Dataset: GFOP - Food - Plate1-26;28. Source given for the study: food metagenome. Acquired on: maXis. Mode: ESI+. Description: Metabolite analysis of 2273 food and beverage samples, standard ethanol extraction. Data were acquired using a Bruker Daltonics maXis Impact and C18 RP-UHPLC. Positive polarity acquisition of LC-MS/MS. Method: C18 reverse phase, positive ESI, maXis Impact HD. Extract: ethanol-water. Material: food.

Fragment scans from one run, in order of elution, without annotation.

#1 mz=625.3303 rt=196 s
productMz = [110.0709,223.1565,225.0983,310.1514,320.1354,338.1458,339.1501,393.9729,423.2337,451.2298,452.2332,455.9867,475.9928,477.9890,540.0064,541.0085,550.2980,558.0154,622.0291,623.0314,625.3298]
intensity = [9,2,2,7,5,29,6,2,3,13,3,2,3,4,12,2,4,5,100,25,10]

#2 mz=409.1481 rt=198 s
productMz = [84.0804,120.0785,129.1028,133.0998,136.0742,165.0551,167.1441,241.0764,249.1061,251.1085,277.1025,283.0850,319.1162,407.1876,409.1469]
intensity = [3,4,3,4,4,3,3,3,13,3,2,4,3,8,100]

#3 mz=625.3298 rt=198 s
productMz = [338.1462,393.9703,455.9869,475.9943,477.9886,540.0060,558.0157,622.0291,623.0312]
intensity = [3,3,2,3,4,11,5,100,23]

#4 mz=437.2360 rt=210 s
productMz = [86.0912,120.0793,124.0395,129.1028,143.1163,151.0394,152.0419,159.0906,166.0877,168.1014,230.1398,244.1022,268.0829,279.1666,357.1828,387.1889,437.2355]
intensity = [1,1,3,3,1,20,2,1,1,1,2,1,1,1,1,1,100]

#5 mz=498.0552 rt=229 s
productMz = [86.0962,120.0802,129.1016,199.0242,201.1205,303.0508,304.0528,305.0559,325.0324,326.0381,340.9989,359.0096,360.0131,377.0201,378.0261,379.0209,395.0291,396.0331,397.0258,419.0277,448.0191,455.0268,495.2781]
intensity = [2,5,3,2,2,100,15,6,18,3,3,6,2,37,7,2,52,9,2,6,2,3,6]

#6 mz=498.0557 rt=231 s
productMz = [120.0817,129.1022,136.0754,155.0818,303.0497,304.0535,305.0658,318.0377,325.0308,333.0606,334.0657,340.9951,359.0081,377.0192,378.0244,395.0300,396.0337,397.0332,419.0256,447.0227,455.0264,495.2756]
intensity = [7,2,2,2,100,16,3,6,26,15,5,2,8,30,8,45,9,5,5,2,2,3]

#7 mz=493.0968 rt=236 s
productMz = [99.0104,110.0690,120.0795,129.1040,170.0931,303.0510,304.0551,333.0636]
intensity = [3,3,12,5,3,100,22,3]

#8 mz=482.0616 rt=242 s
productMz = [120.0802,129.1003,141.0219,147.0420,173.1312,207.1093,255.1147,287.0552,288.0578,302.9979,303.0500,304.0535,305.0602,308.0322,309.0364,343.0185,361.0245,362.0316,379.0340,380.0363,403.0357,439.0339]
intensity = [6,3,3,3,3,3,3,74,14,3,100,31,5,6,28,7,31,7,35,16,4,3]

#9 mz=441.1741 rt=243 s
productMz = [93.0682,120.0799,129.1033,136.0771,169.1320,185.1600,193.1210,197.1326,227.0536,243.0482,271.0469,287.0361,289.0544,337.1679,355.1703,356.1725,379.1737,380.1739,392.9957,397.1007,397.1856,398.1874,423.1264,423.1637,424.1631,441.1736]
intensity = [3,9,3,5,4,4,6,6,3,3,4,4,11,3,21,3,14,3,3,3,79,15,3,21,5,100]

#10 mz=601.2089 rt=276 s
productMz = [120.0807,201.0367,203.0539,227.0521,229.0321,243.0466,245.0629,259.2035,271.0364,287.0382,288.0461,289.0539,290.0542,291.0551,292.2005,328.1965,328.6946,352.2169,381.1918,404.0840,419.0818,421.0960,423.2367,425.1797,426.1807,427.0645,463.0650,465.0871,466.0920,557.2160,601.2106]
intensity = [7,5,8,10,7,11,36,6,5,38,6,100,15,5,9,10,6,6,11,5,4,10,12,55,16,4,13,45,8,7,38]

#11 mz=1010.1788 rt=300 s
productMz = [86.0942,110.0723,120.0798,141.1031,143.1189,169.0957,171.1105,177.0852,199.1085,245.1292,274.1396,275.1458,411.1981,423.3639,963.9077,981.6640,988.6635,988.9209,989.1577,989.4038,989.6626,989.9199,990.1687,990.4333,996.1714,996.4138,996.6675,996.9257,997.1678,997.4291,997.6769,1001.6796,1001.9300,1005.4319,1005.6703,1006.1735]
intensity = [13,5,100,6,7,5,14,7,10,5,50,6,12,11,5,6,10,23,8,22,17,14,12,6,9,18,20,19,14,7,11,8,7,8,7,10]

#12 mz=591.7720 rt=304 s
productMz = [95.0862,107.0833,135.1165,141.0170,159.1193,161.1316,162.1417,175.1491,189.1639,201.1664,203.0189,203.1758,205.1920,217.1958,261.0265,269.1754,269.2299,279.0388,335.0309,347.0659,365.0768,407.0917,425.0951,426.1007,481.0851,482.0883,499.0963,541.1114,559.1247,571.7613,580.2646,580.7629,581.2663,588.3457]
intensity = [6,5,7,6,6,10,6,5,5,6,5,8,7,6,7,9,4,33,8,7,6,6,22,6,100,19,5,8,5,5,39,16,6,4]

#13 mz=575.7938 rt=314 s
productMz = [85.0293,129.0557,138.0606,141.0192,149.1339,156.0651,180.0645,226.0704,227.0736,279.0398,365.1331,481.0976]
intensity = [7,9,4,8,4,4,24,100,12,5,4,4]

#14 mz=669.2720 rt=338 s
productMz = [227.0552,243.0505,245.0632,287.0360,288.0404,289.0528,290.0565,403.0836,421.0927,449.2523,450.2550,463.0684,465.0844,466.0870,493.2407,494.2292,540.0026,622.0289,623.0291,625.2869,626.2859,669.2758]
intensity = [9,14,41,39,5,100,9,6,14,10,5,7,46,11,31,6,6,78,11,9,6,37]

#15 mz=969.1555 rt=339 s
productMz = [70.0652,72.0825,86.0954,110.0687,120.0814,121.0844,169.0957,170.0990,171.1470,191.1225,199.1095,199.1412,215.0990,217.1187,274.1393,279.0358,321.0479,393.1923,411.2013,467.0677,934.4051,962.4283,962.6819,962.9046,966.5020]
intensity = [4,5,17,5,100,12,8,5,5,5,10,4,5,12,41,6,6,4,6,5,4,6,7,7,5]

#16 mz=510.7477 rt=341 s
productMz = [119.0851,123.1169,147.1176,163.1485,170.9959,189.0075,203.1764,241.1955,261.0293,275.0067,279.0377,280.0659,293.0189,335.0279,338.1928,353.0403,395.0483,417.2101,425.1000,426.2107,426.7086,427.2188,481.0854,490.7501,499.2378,499.7413,500.2404,500.7519,501.2320]
intensity = [6,5,8,8,5,5,6,6,7,4,35,6,5,23,7,8,5,8,8,27,23,5,24,5,100,59,27,7,7]

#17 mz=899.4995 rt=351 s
productMz = [95.0838,141.0194,145.0429,149.1290,159.0273,163.0595,177.0390,177.1613,189.1667,191.1778,201.1644,203.1773,205.1580,207.1771,217.1928,219.1735,233.1919,243.2153,297.2562,313.2462,328.1926,365.3164,405.3499,423.3623,424.3632,441.3755,581.3782,599.3911,896.5072]
intensity = [4,10,3,5,4,9,5,5,4,4,5,6,5,3,9,4,3,6,3,3,7,10,21,100,31,7,3,12,4]

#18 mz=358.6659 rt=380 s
productMz = [97.0289,98.9757,112.9909,116.9846,118.0283,128.9862,131.0022,134.9971,147.0315,149.0130,156.0360,158.9967,161.0121,165.0409,167.0235,170.9998,177.0073,189.0067,191.0358,195.0196,201.0058,219.0163,219.0498,227.0260,228.0593,233.0324,237.0284,237.0625,277.1363,279.0357,293.0558,311.0648,317.1799,335.1880,336.1898,358.6704]
intensity = [6,12,7,9,12,7,36,5,23,53,100,18,6,5,25,9,28,13,12,6,5,11,6,5,17,5,6,12,18,12,12,28,16,21,6,6]

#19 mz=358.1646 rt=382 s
productMz = [98.9744,112.9915,116.9863,121.1041,127.0366,128.0264,131.0025,147.0317,149.0119,156.0363,158.9958,165.0394,167.0229,170.9929,177.0074,189.0088,191.0264,195.0178,201.0083,203.0223,217.0383,219.0153,219.0515,227.0272,228.0570,233.0323,237.0325,237.0613,261.0274,277.1363,293.0576,311.0648,312.0702,317.1784,335.1907,358.1608]
intensity = [9,7,4,4,4,6,19,15,37,100,8,7,27,6,11,8,12,6,5,6,6,5,5,5,11,6,7,12,7,20,10,19,4,14,22,12]

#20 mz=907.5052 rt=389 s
productMz = [127.0395,141.0184,145.0501,146.0547,149.1322,159.0295,163.0602,163.1495,175.1474,177.1621,189.1665,191.1782,201.1643,203.1802,205.1948,215.1820,217.1953,218.2001,219.2099,229.1957,231.2119,245.2234,257.2262,269.2256,297.2570,407.3679,408.3710,409.3749,425.3749,426.3790,601.4127]
intensity = [3,4,31,4,5,2,6,2,2,7,5,6,3,8,7,3,24,3,2,3,4,2,3,3,4,100,35,5,10,4,2]

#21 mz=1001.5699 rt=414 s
productMz = [129.0533,141.0179,147.0644,159.0305,163.0591,185.0461,189.1621,203.1821,215.1795,217.1936,229.1437,231.2025,243.2089,261.2220,275.2031,287.0763,291.1981,305.0879,335.2589,349.2431,365.2422,405.3545,406.3567,423.3628,424.3664,425.3723,441.3737,537.3077,581.3870,582.3799,599.3959,600.4042,625.4498,641.4632,643.4562,657.4033]
intensity = [4,15,5,6,4,2,4,4,3,10,4,2,4,3,3,3,4,4,10,3,4,27,8,100,32,4,5,4,11,2,15,4,3,3,3,2]

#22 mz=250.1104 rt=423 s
productMz = [79.0533,81.0674,91.0560,95.0847,105.0440,107.0846,118.9205,136.9313,154.9414,164.9634,172.9528,176.9408,182.9728,190.9621,200.9827,201.9882,208.9729,210.9654,218.9942,219.9936,228.9774,237.0044]
intensity = [7,3,4,8,6,4,33,79,100,12,88,5,18,84,39,3,12,7,58,6,7,7]

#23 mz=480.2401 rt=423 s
productMz = [67.0547,81.0695,93.0714,95.0852,98.9844,107.0865,109.1001,119.0847,121.1020,127.0154,131.0851,133.1011,135.1154,145.1008,148.9975,149.1335,155.0107,159.1157,161.1306,167.0063,183.0452,200.9836,201.0511,218.9947,223.0352,257.0089,261.2224,303.0505,313.2710,317.1787,335.1923,335.2589,336.2612,337.2688,357.2395,375.2491]
intensity = [2,3,3,8,6,5,5,3,7,7,2,3,7,4,65,3,4,3,2,3,3,3,3,4,2,2,4,4,4,4,7,100,18,3,3,2]

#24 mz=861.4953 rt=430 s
productMz = [275.2009,283.0212,313.2742,335.2572,349.1860,549.2686,551.2850,552.2897,599.5067,600.5153,857.4623,858.4630,859.4805,861.4973]
intensity = [2,3,2,1,1,1,8,2,7,3,2,6,24,100]

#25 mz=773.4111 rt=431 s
productMz = [331.1883,336.2645,465.2086,466.2122,549.2703,550.2585,773.4084]
intensity = [1,1,5,2,8,2,100]

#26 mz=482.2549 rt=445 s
productMz = [81.0693,93.0695,95.0861,97.1014,107.0851,109.1006,119.0837,121.1022,123.1164,127.0151,133.1010,135.1154,137.1335,147.1173,148.9972,155.0100,167.0080,183.0412,200.9824,201.0536,218.9934,223.0344,257.0071,263.2374,337.2031,337.2737,338.2775,359.2566,377.2651,473.1982]
intensity = [5,3,10,3,4,6,3,2,4,4,3,3,3,3,60,3,4,3,2,2,3,4,3,3,5,100,20,3,3,3]

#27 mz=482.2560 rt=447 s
productMz = [81.0708,93.0692,95.0855,97.0634,107.0852,109.1012,119.0864,123.1170,127.0155,133.1028,135.1167,137.1340,148.9975,155.0100,161.1337,167.0023,175.1463,183.0409,200.9857,218.9950,223.0339,257.0119,263.2373,337.2025,337.2745,338.2772,339.2769,359.2517,377.2723,445.2070,473.1922]
intensity = [3,5,6,2,2,4,2,3,3,4,4,2,68,5,3,3,2,7,3,4,4,3,4,5,100,20,2,4,4,2,2]

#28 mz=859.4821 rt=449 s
productMz = [283.0214,313.2764,335.2612,337.2725,365.2261,501.2247,549.2659,550.2734,551.2827,552.2645,573.4776,575.5073,597.4832,599.5007,600.5087,601.5156,603.4573,701.5705,729.4997,841.4850,855.4667,856.4412,857.4686,859.4811]
intensity = [3,1,1,2,1,1,3,1,4,1,1,1,1,4,2,1,1,1,1,1,1,1,11,100]

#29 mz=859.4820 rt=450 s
productMz = [283.0209,291.1921,337.2751,485.2645,549.2673,550.2714,551.2814,552.2921,575.5068,597.4949,599.5031,600.5057,603.4494,856.4539,856.4946,857.4653,859.4807]
intensity = [4,1,1,1,4,1,5,1,1,1,3,1,1,1,1,6,100]

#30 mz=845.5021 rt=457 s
productMz = [184.0760,273.1860,349.2110,365.2273,519.3058,533.2761,535.2858,536.3021,551.2832,567.2811,573.4880,659.5928,842.4763,843.2514,843.4857,845.5034]
intensity = [1,1,1,1,1,1,5,2,3,1,1,1,2,1,29,100]
